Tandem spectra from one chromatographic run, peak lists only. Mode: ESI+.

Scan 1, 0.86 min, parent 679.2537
large, over 20%:
337.1032 / 365.1344 / 366.1391
medium, 5 to 20%:
124.9535 / 157.0531 / 272.0208 / 338.1068 / 339.1106 / 367.1447 / 394.0828 / 585.1245
small, up to 5%:
369.1061 / 386.9990 / 643.3197

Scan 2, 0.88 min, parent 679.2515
large, over 20%:
337.1030 / 365.1343 / 366.1366
medium, 5 to 20%:
338.1055 / 339.1102 / 367.1359
small, up to 5%:
226.0858 / 257.9760 / 283.1468 / 294.0079 / 336.9845 / 352.0657 / 398.0595 / 465.1094

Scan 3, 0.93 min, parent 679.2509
large, over 20%:
337.1036 / 365.1332 / 366.1406
medium, 5 to 20%:
220.0137 / 336.3132 / 338.1043 / 339.1084 / 367.1388 / 383.0914 / 564.9538 / 668.2659
small, up to 5%:
365.2280 / 369.1023 / 396.4387

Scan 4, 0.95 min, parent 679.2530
large, over 20%:
337.1023 / 365.1340 / 366.1376
medium, 5 to 20%:
338.1063 / 383.0840
small, up to 5%:
247.0549 / 249.0620 / 288.0150 / 321.1030 / 335.2276 / 473.1798 / 575.6317 / 594.6517 / 599.6412

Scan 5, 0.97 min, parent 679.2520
large, over 20%:
337.1028 / 365.1337 / 366.1390
medium, 5 to 20%:
338.1053 / 383.0898
small, up to 5%:
321.1071 / 367.1421 / 384.1093 / 476.1431

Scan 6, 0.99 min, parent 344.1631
large, over 20%:
105.0313 / 163.0738
medium, 5 to 20%:
106.0344 / 164.0768 / 327.0802
small, up to 5%:
98.9569 / 129.0560 / 135.0389 / 153.0674 / 185.0605 / 205.1000 / 259.0245 / 293.0916 / 342.2973

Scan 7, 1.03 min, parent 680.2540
large, over 20%:
337.1018 / 365.1339 / 366.1370
medium, 5 to 20%:
338.1078 / 367.1402 / 383.0917
small, up to 5%:
253.0593 / 256.9994 / 365.0395 / 380.0526 / 385.1118 / 513.1133 / 579.4915 / 584.0760

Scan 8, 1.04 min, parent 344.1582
large, over 20%:
105.0327 / 163.0732
medium, 5 to 20%:
106.0344 / 133.0179 / 154.0502 / 164.0757 / 181.0818 / 192.0708 / 229.0155 / 245.0711 / 258.0970 / 259.0497 / 305.0383 / 325.6682

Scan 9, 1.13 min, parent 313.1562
large, over 20%:
105.0334 / 149.0591 / 177.0887 / 313.1584
medium, 5 to 20%:
149.0210 / 186.0922 / 239.9935 / 253.0088 / 308.0598
small, up to 5%:
106.0347 / 150.0539 / 191.0610 / 265.0196 / 280.1103

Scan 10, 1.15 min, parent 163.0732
large, over 20%:
105.0330 / 163.0735
medium, 5 to 20%:
91.0502 / 92.0603 / 98.9706 / 108.0774 / 128.0527 / 129.0287 / 136.0712 / 139.9811 / 145.0602 / 146.0340 / 153.0230 / 161.0901

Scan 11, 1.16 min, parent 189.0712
large, over 20%:
118.0640 / 143.0720 / 144.0766 / 146.0583 / 170.0573 / 189.0712
medium, 5 to 20%:
115.0508 / 119.0681 / 139.0348 / 142.0641 / 144.0395 / 146.9363 / 147.0607 / 172.1337

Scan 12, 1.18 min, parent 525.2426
large, over 20%:
365.1333 / 366.1389
medium, 5 to 20%:
142.9774 / 183.0940 / 197.9959 / 227.0852 / 269.1364 / 298.1094 / 322.1191 / 337.1012 / 359.2456 / 364.1307 / 372.0608 / 480.9867

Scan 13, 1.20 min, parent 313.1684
large, over 20%:
105.0311 / 149.0584 / 177.0886
medium, 5 to 20%:
91.0540 / 153.0871 / 183.0994 / 207.0464 / 299.1297 / 308.1508
small, up to 5%:
134.0358 / 153.0575 / 157.0806 / 198.0155 / 217.0804

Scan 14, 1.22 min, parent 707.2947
large, over 20%:
365.1329 / 366.1381
medium, 5 to 20%:
105.0320 / 149.0236 / 238.0480 / 251.0584 / 299.0060 / 359.1552 / 361.0038 / 393.0062 / 414.3632 / 503.6599 / 566.5522 / 629.5668

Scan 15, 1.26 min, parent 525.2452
large, over 20%:
365.1341
medium, 5 to 20%:
183.0915 / 207.0064 / 211.0997 / 297.0874 / 309.0205 / 321.0888 / 337.1079 / 366.1382 / 367.1423 / 385.0811 / 387.0030 / 481.3055 / 510.4649

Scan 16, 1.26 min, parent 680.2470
large, over 20%:
337.1018 / 365.1349 / 366.1357
medium, 5 to 20%:
138.0614 / 338.1049 / 367.1482 / 435.0819 / 479.1488
small, up to 5%:
111.0428 / 188.0708 / 261.9476 / 265.0393 / 313.0070 / 655.9525

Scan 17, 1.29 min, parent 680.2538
large, over 20%:
337.1028 / 365.1357
medium, 5 to 20%:
169.0981 / 183.0968 / 338.1081 / 339.1068 / 343.1475 / 355.0677 / 366.1371 / 379.3093 / 587.5126
small, up to 5%:
143.1082 / 179.0704 / 199.0689

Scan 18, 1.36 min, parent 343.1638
large, over 20%:
105.0316 / 163.0741 / 183.0982
medium, 5 to 20%:
149.0576 / 164.0774 / 181.0818 / 184.1027 / 283.2103 / 325.1414
small, up to 5%:
162.0935 / 167.0721 / 231.1781 / 257.0890 / 325.0625

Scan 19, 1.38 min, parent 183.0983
large, over 20%:
183.0974
medium, 5 to 20%:
97.9673 / 165.0874 / 181.0781
small, up to 5%:
98.0157 / 113.0589 / 123.0419 / 123.0779 / 125.0581 / 138.1338 / 149.0558 / 155.0696 / 159.9664 / 181.1194

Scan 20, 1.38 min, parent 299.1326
large, over 20%:
177.0906 / 178.0924 / 183.0957 / 257.2484
medium, 5 to 20%:
105.0337 / 106.0389 / 138.9857 / 143.1098 / 159.0904 / 171.0843 / 217.9983 / 220.2025 / 221.1447 / 259.2613

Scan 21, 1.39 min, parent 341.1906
large, over 20%:
105.0328 / 163.0744 / 183.0982
medium, 5 to 20%:
164.0796 / 181.0821 / 184.1013 / 327.0756 / 339.1073
small, up to 5%:
134.0450 / 149.0552 / 171.0713 / 179.0039 / 276.0592 / 303.0384

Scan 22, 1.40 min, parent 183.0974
large, over 20%:
183.0982
medium, 5 to 20%:
97.9687 / 113.9628 / 165.0870 / 181.0803
small, up to 5%:
111.0879 / 121.9736 / 125.0590 / 131.0534 / 141.9563 / 149.0578 / 159.9683 / 166.0936 / 181.0511

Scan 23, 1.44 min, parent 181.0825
large, over 20%:
109.1029 / 113.9591 / 122.1053 / 123.0187 / 123.0452 / 123.0826 / 124.0528 / 133.1051 / 141.9569 / 150.9812 / 155.0687 / 157.1378 / 171.0806 / 179.0693

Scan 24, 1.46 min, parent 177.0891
large, over 20%:
105.0323 / 177.0905
medium, 5 to 20%:
106.0388 / 107.0505 / 123.0435 / 133.9275 / 137.0578 / 141.0876 / 146.9556 / 154.0429 / 158.9593 / 159.1001 / 160.1146 / 168.0371

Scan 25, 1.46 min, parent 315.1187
large, over 20%:
105.0322 / 149.0585 / 177.0892
medium, 5 to 20%:
313.1554
small, up to 5%:
141.0629 / 149.0866 / 150.0593 / 151.0625 / 157.0855 / 178.0934 / 199.0636 / 242.0863 / 274.0740 / 279.2260

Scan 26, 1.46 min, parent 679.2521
large, over 20%:
337.1036 / 365.1352 / 366.1360
medium, 5 to 20%:
123.0429 / 181.0872 / 217.0218 / 271.0510 / 289.0482 / 338.1040 / 339.1061 / 367.1390 / 383.0963 / 463.0832 / 593.1735

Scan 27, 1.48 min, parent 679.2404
large, over 20%:
337.1022 / 338.1055 / 365.1346 / 366.1389
medium, 5 to 20%:
181.0070 / 212.1206 / 335.1730 / 339.1056 / 349.9648 / 367.1397 / 367.2559 / 383.0903 / 441.0865 / 517.1796

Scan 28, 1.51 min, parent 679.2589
large, over 20%:
337.1038 / 365.1331 / 366.1373
medium, 5 to 20%:
183.0967 / 335.1838 / 338.1094 / 339.0971 / 368.2547 / 383.0910
small, up to 5%:
197.0152 / 291.0392 / 305.0350 / 450.0292 / 517.1071

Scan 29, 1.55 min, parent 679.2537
large, over 20%:
337.1032 / 365.1343 / 366.1350
medium, 5 to 20%:
250.0104 / 338.1050
small, up to 5%:
162.0580 / 226.0796 / 309.2056 / 367.1374 / 381.2515 / 422.0105 / 427.1024 / 541.1195 / 591.3398

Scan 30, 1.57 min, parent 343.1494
large, over 20%:
105.0324 / 163.0736
medium, 5 to 20%:
164.0773
small, up to 5%:
139.0606 / 162.8690 / 183.0942 / 185.1199 / 203.0323 / 213.0859 / 271.0904 / 281.0963 / 281.1663 / 287.1181 / 325.0517

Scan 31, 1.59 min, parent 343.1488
large, over 20%:
105.0325 / 163.0733
medium, 5 to 20%:
164.0782 / 286.1554
small, up to 5%:
163.1202 / 165.0890 / 201.1105 / 223.2041 / 261.1373 / 271.0249 / 283.0314 / 287.0137 / 325.0895 / 328.0768

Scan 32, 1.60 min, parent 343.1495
large, over 20%:
105.0325 / 163.0741
medium, 5 to 20%:
106.0372 / 164.0780 / 181.0826 / 183.0958 / 341.1846
small, up to 5%:
173.0950 / 252.0548 / 326.1028 / 341.1428

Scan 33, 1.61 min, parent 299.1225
large, over 20%:
105.0325 / 177.0900
medium, 5 to 20%:
103.0830 / 123.0445 / 137.0587 / 178.0901 / 218.0687 / 222.0591 / 252.0927 / 253.1070 / 257.2432 / 258.2502 / 281.0629 / 286.0781

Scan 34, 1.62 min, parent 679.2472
large, over 20%:
337.1037 / 338.1053 / 365.1338 / 366.1381
medium, 5 to 20%:
321.1137 / 367.1443 / 383.0958
small, up to 5%:
289.0890 / 339.1137 / 378.0968 / 385.0928 / 526.1160 / 563.1313 / 578.1769

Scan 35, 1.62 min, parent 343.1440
large, over 20%:
105.0324 / 163.0733
medium, 5 to 20%:
164.0771
small, up to 5%:
106.0381 / 110.0708 / 126.0963 / 139.0044 / 160.9893 / 163.0441 / 183.0948 / 249.0966 / 256.0636 / 266.1733 / 293.2073

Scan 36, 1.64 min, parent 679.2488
large, over 20%:
337.1026 / 365.1333
medium, 5 to 20%:
338.1089 / 366.1390 / 383.0903
small, up to 5%:
163.0746 / 339.1131 / 367.1380 / 581.5282

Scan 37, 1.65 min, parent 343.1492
large, over 20%:
105.0321 / 163.0740
medium, 5 to 20%:
106.0347 / 164.0769 / 327.0766
small, up to 5%:
123.0805 / 156.0775 / 163.1838 / 181.0472 / 185.1011 / 220.9910 / 310.0139 / 323.2120 / 340.0535

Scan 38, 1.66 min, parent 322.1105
large, over 20%:
100.0715 / 149.0236 / 154.9145 / 177.0880 / 205.1268 / 240.0676 / 242.0431 / 257.0412 / 277.0899 / 286.6939 / 292.1631 / 315.0681 / 319.1856 / 322.1114

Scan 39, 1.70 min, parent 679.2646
large, over 20%:
337.1026 / 365.1348
medium, 5 to 20%:
338.1096 / 366.1375 / 367.1328
small, up to 5%:
126.0338 / 203.0522 / 361.2268 / 366.1976 / 368.1595 / 478.0701 / 510.1864 / 545.6663 / 596.6751

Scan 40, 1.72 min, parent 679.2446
large, over 20%:
337.1043 / 365.1352
medium, 5 to 20%:
338.1055 / 366.1388
small, up to 5%:
105.0340 / 177.0911 / 197.0161 / 308.0042 / 320.1098 / 323.1154 / 367.1440 / 402.9892 / 515.5758 / 660.5278

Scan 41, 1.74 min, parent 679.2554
large, over 20%:
337.1018 / 365.1335 / 366.1378
medium, 5 to 20%:
338.1120 / 367.1418
small, up to 5%:
158.9926 / 211.0217 / 229.0429 / 268.0775 / 274.0840 / 337.1984 / 365.2425 / 368.9801 / 478.5179

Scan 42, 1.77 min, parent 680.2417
large, over 20%:
337.1033 / 338.1045 / 365.1332 / 366.1330
medium, 5 to 20%:
107.0609 / 177.0858 / 285.1609 / 339.1101 / 342.2604 / 350.1880 / 367.1438 / 383.1016 / 403.9995 / 592.0993

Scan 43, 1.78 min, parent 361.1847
large, over 20%:
105.0320 / 163.0736
medium, 5 to 20%:
164.0755 / 321.1074 / 343.1514 / 344.1566
small, up to 5%:
205.0885 / 216.0856 / 251.1308 / 287.0878 / 310.1223 / 342.0958 / 359.2391 / 361.1813

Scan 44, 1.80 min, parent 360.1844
large, over 20%:
105.0317 / 163.0735
medium, 5 to 20%:
108.0464 / 115.0868 / 149.0576 / 164.0796 / 169.0464 / 197.0850 / 254.0029 / 264.0821 / 275.0888 / 288.0960 / 321.1190 / 351.0852

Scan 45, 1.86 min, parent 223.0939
large, over 20%:
223.0929
medium, 5 to 20%:
141.9570 / 161.0624 / 221.0767
small, up to 5%:
98.0492 / 104.0522 / 105.0314 / 111.0784 / 131.9722 / 181.9847 / 187.0781 / 207.0636 / 207.1430 / 212.1148

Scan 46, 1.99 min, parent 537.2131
large, over 20%:
337.1031
medium, 5 to 20%:
165.0559 / 225.0437 / 225.1096 / 239.1198 / 303.0868 / 338.1085 / 353.0027 / 365.1369 / 366.1349 / 435.1252 / 436.1310 / 463.0793 / 535.2761

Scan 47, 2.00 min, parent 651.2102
large, over 20%:
337.1027
medium, 5 to 20%:
123.0424 / 139.0386 / 147.0418 / 181.0455 / 291.0839 / 303.0592 / 338.1052 / 339.1437 / 369.0985
small, up to 5%:
105.0340 / 292.0840 / 311.0403 / 365.1214

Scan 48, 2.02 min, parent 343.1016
large, over 20%:
105.0332 / 163.0739 / 164.0762 / 181.0483
medium, 5 to 20%:
123.0416 / 149.0527 / 165.0533 / 193.0464 / 243.0898 / 249.2504 / 325.0875 / 327.0819 / 341.1568 / 341.2549

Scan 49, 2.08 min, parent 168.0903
large, over 20%:
111.0061 / 149.1158 / 168.0891
medium, 5 to 20%:
109.0264 / 109.0649 / 117.0906 / 124.0154 / 125.0551 / 126.0282 / 127.0346 / 131.1047 / 141.0533 / 150.1191 / 151.0382

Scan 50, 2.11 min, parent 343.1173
large, over 20%:
105.0328 / 163.0735
medium, 5 to 20%:
123.0447 / 127.0379 / 163.1330 / 164.0755 / 193.0467 / 194.0905 / 241.0871 / 317.1020 / 341.1528
small, up to 5%:
171.0984 / 286.0715 / 325.1737

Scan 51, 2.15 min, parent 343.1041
large, over 20%:
105.0317 / 163.0735 / 181.0495
medium, 5 to 20%:
110.0247 / 125.0589 / 164.0758 / 168.0889 / 182.0531 / 185.0793 / 223.1093 / 302.0150 / 326.1641 / 327.0809 / 341.1542

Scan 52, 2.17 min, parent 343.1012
large, over 20%:
105.0324 / 163.0749
medium, 5 to 20%:
125.0609 / 155.0677 / 164.0786 / 181.0480 / 184.0727 / 185.0778 / 214.1175 / 277.0743 / 341.1514 / 341.1892
small, up to 5%:
197.0767 / 325.0956

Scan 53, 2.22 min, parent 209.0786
large, over 20%:
149.0587 / 209.0763
medium, 5 to 20%:
105.0308 / 151.0717 / 151.1127 / 158.9674 / 178.0616 / 179.0640 / 192.0982 / 194.0547
small, up to 5%:
153.0848 / 169.0541 / 181.0882 / 189.1255

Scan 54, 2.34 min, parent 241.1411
large, over 20%:
132.0994 / 197.1250 / 241.1385
medium, 5 to 20%:
95.0476 / 111.0805 / 133.0639 / 141.0654 / 153.0895 / 170.0379 / 201.0429 / 221.1165 / 223.1366 / 225.0734 / 239.0905

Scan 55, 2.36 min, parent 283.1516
large, over 20%:
281.1327 / 283.1487
medium, 5 to 20%:
97.0657 / 125.0602 / 133.0616 / 167.0695 / 177.0626 / 209.1150 / 238.1584 / 241.0179 / 249.1382 / 259.0258 / 262.0763 / 265.1383

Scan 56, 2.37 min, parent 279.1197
large, over 20%:
120.0801 / 279.1187
medium, 5 to 20%:
103.0519 / 119.0902 / 126.0985 / 153.0551 / 163.0682 / 165.0941 / 166.0611 / 186.0733 / 204.0790 / 216.1178 / 219.0916 / 239.0705

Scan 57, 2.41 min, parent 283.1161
large, over 20%:
181.0551 / 281.1315 / 283.1145
medium, 5 to 20%:
119.0511 / 133.0019 / 161.0573 / 166.0483 / 209.1135 / 211.0947 / 213.0685 / 215.1990 / 223.1358 / 225.0346 / 265.1392

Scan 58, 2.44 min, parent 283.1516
large, over 20%:
265.1414 / 281.1319 / 283.1493
medium, 5 to 20%:
97.0296 / 111.0805 / 153.0576 / 162.0910 / 165.0865 / 203.1061 / 209.0337 / 230.1003 / 265.1073
small, up to 5%:
143.0868 / 191.1079

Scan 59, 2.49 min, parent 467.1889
large, over 20%:
467.1880
medium, 5 to 20%:
124.0352 / 131.8626 / 152.0459 / 153.0526 / 183.0618 / 223.0943 / 225.0735 / 229.9856 / 283.1434 / 291.0902 / 323.1191 / 336.1456 / 435.0072

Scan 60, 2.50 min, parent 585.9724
large, over 20%:
585.9694
medium, 5 to 20%:
129.1006 / 283.1526
small, up to 5%:
102.0550 / 110.0682 / 189.0868 / 193.0504 / 217.0805 / 244.1244 / 284.1566 / 425.1477 / 481.1483 / 579.6381 / 584.2112

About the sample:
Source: Homo sapiens
MS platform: maXis
Sample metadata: material: skin swab
Study: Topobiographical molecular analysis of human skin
